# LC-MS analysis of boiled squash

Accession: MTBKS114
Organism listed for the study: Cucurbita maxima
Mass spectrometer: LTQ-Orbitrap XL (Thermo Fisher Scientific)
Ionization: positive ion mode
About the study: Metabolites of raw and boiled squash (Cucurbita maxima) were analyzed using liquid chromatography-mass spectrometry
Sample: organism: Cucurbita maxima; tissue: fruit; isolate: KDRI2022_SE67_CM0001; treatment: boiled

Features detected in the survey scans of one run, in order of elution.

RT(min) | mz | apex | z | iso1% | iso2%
21.42 | 422.202 | 2.2e6 | 1 | 20 | 2
21.42 | 225.112 | 6.2e5 | 1 | 12 | -
21.54 | 102.128 | 6.1e5 | - | - | -
21.56 | 470.221 | 1.7e6 | 1 | 24 | 4
21.65 | 385.185 | 2.6e6 | 1 | 20 | 1
21.65 | 223.133 | 1.5e6 | 1 | 14 | -
21.65 | 430.243 | 1.1e6 | 1 | 23 | -
21.65 | 158.003 | 6.1e5 | - | - | -
21.76 | 410.202 | 7.2e5 | 1 | 17 | -
21.79 | 188.128 | 7.3e5 | 1 | 9 | -
21.79 | 233.186 | 6.7e5 | 1 | 11 | 9
21.82 | 667.297 | 7.9e5 | 1 | 39 | 7
21.88 | 469.181 | 1.1e6 | 1 | 24 | -
21.88 | 486.208 | 9.0e5 | 1 | 19 | -
21.99 | 692.349 | 4.4e6 | 1 | 36 | 8
21.99 | 675.322 | 2.0e6 | 1 | 36 | 8
21.99 | 657.312 | 1.4e6 | 1 | 35 | 8
21.99 | 720.380 | 9.1e5 | 1 | 38 | 9
22.02 | 530.296 | 1.1e6 | 1 | 27 | 5
22.02 | 513.269 | 8.8e5 | 1 | 28 | 4
22.02 | 351.216 | 8.5e5 | 1 | 23 | -
22.11 | 667.297 | 8.2e5 | 1 | 38 | 7
22.17 | 544.275 | 9.2e5 | 1 | 27 | 4
22.28 | 209.154 | 4.9e6 | 1 | 15 | -
22.28 | 406.243 | 4.3e6 | 1 | 20 | 2
22.28 | 434.275 | 1.5e6 | 1 | 22 | 2
22.36 | 158.003 | 6.5e5 | - | - | -
22.56 | 432.186 | 7.2e6 | 1 | 21 | 2
22.56 | 460.217 | 2.1e6 | 1 | 24 | 2
22.56 | 397.149 | 2.1e6 | 1 | 22 | -
22.56 | 307.102 | 7.7e5 | 1 | 11 | -
22.61 | 689.279 | 1.3e6 | 1 | 37 | 8
22.63 | 667.297 | 8.6e6 | 1 | 39 | 8
22.63 | 712.355 | 2.4e6 | 1 | 39 | 8
22.71 | 404.228 | 9.7e5 | 1 | 21 | -
22.71 | 432.259 | 8.3e5 | 1 | 19 | -
22.77 | 564.229 | 7.2e5 | 1 | 25 | 3
22.84 | 462.197 | 7.5e5 | 1 | 23 | -
22.87 | 102.128 | 1.0e6 | - | - | -
23.07 | 371.206 | 8.9e5 | 1 | 22 | -
23.17 | 102.128 | 1.0e6 | - | - | -
23.31 | 412.218 | 1.0e6 | 1 | 17 | -
23.34 | 448.217 | 3.1e6 | 1 | 22 | 2
23.34 | 476.249 | 7.5e5 | 1 | 23 | -
23.34 | 269.138 | 6.5e5 | 1 | 13 | -
23.59 | 102.128 | 1.5e6 | - | - | -
23.67 | 450.233 | 7.8e5 | 1 | 20 | -
23.75 | 520.275 | 2.5e6 | 1 | 27 | 4
23.78 | 492.244 | 5.5e6 | 1 | 24 | 3
23.78 | 102.128 | 1.8e6 | 1 | 6 | -
23.78 | 209.154 | 1.2e6 | 1 | 14 | -
23.83 | 665.282 | 2.3e6 | 1 | 37 | 7
23.94 | 388.160 | 8.0e5 | 1 | 18 | -
24.06 | 446.202 | 2.7e6 | 1 | 22 | 2
24.06 | 474.233 | 8.8e5 | 1 | 25 | 3
24.08 | 679.297 | 6.4e5 | 1 | 37 | 9
24.20 | 392.228 | 1.7e6 | 1 | 19 | 1
24.25 | 667.297 | 8.2e5 | 1 | 41 | 9
24.28 | 500.249 | 6.9e5 | 1 | 25 | -
24.34 | 102.128 | 1.3e6 | - | - | -
24.50 | 457.207 | 1.5e6 | 1 | 24 | 2
24.59 | 468.280 | 9.1e5 | 1 | 22 | 2
24.61 | 440.249 | 2.5e6 | 1 | 21 | 1
24.83 | 679.297 | 5.6e6 | 1 | 38 | 7
24.83 | 724.355 | 1.2e6 | 1 | 38 | 9
24.83 | 102.128 | 9.5e5 | - | - | -
24.83 | 701.279 | 6.5e5 | 1 | 36 | 8
24.94 | 158.003 | 6.4e5 | - | - | -
24.97 | 102.128 | 1.0e6 | - | - | -
25.13 | 102.128 | 1.0e6 | - | - | -
25.21 | 102.128 | 1.1e6 | - | - | -
25.38 | 442.264 | 6.9e5 | 1 | 20 | -
25.57 | 478.228 | 1.6e6 | 1 | 23 | 2
25.60 | 536.270 | 6.6e5 | 1 | 24 | 4
25.60 | 506.259 | 6.6e5 | 1 | 22 | -
25.68 | 102.128 | 8.5e5 | - | - | -
25.74 | 598.286 | 2.0e6 | 1 | 32 | 5
25.74 | 626.317 | 9.5e5 | 1 | 34 | 5
25.77 | 677.282 | 1.1e6 | 1 | 38 | 7
25.91 | 102.128 | 1.2e6 | - | - | -
26.29 | 674.302 | 1.6e6 | 1 | 35 | 6
26.29 | 702.333 | 1.1e6 | 1 | 37 | 8
26.52 | 144.982 | 6.6e5 | - | - | -
26.82 | 158.003 | 6.1e5 | - | - | -
26.88 | 252.217 | 5.2e6 | 1 | 12 | 1
26.88 | 207.159 | 9.3e5 | 1 | 10 | -
26.90 | 102.128 | 7.4e5 | - | - | -
26.93 | 144.982 | 7.3e5 | - | - | -
27.30 | 158.003 | 6.5e5 | - | - | -
27.39 | 144.982 | 7.1e5 | - | - | -
27.64 | 102.128 | 1.4e6 | - | - | -
27.67 | 102.128 | 1.4e6 | - | - | -
27.88 | 102.128 | 1.2e6 | - | - | -
27.96 | 102.128 | 1.7e6 | - | - | -
28.23 | 102.128 | 1.9e6 | - | - | -
28.28 | 102.128 | 2.0e6 | - | - | -
28.36 | 102.128 | 2.8e6 | 1 | 6 | -
28.53 | 102.128 | 2.8e6 | - | - | -
28.58 | 102.128 | 2.4e6 | - | - | -
28.63 | 102.128 | 2.8e6 | - | - | -
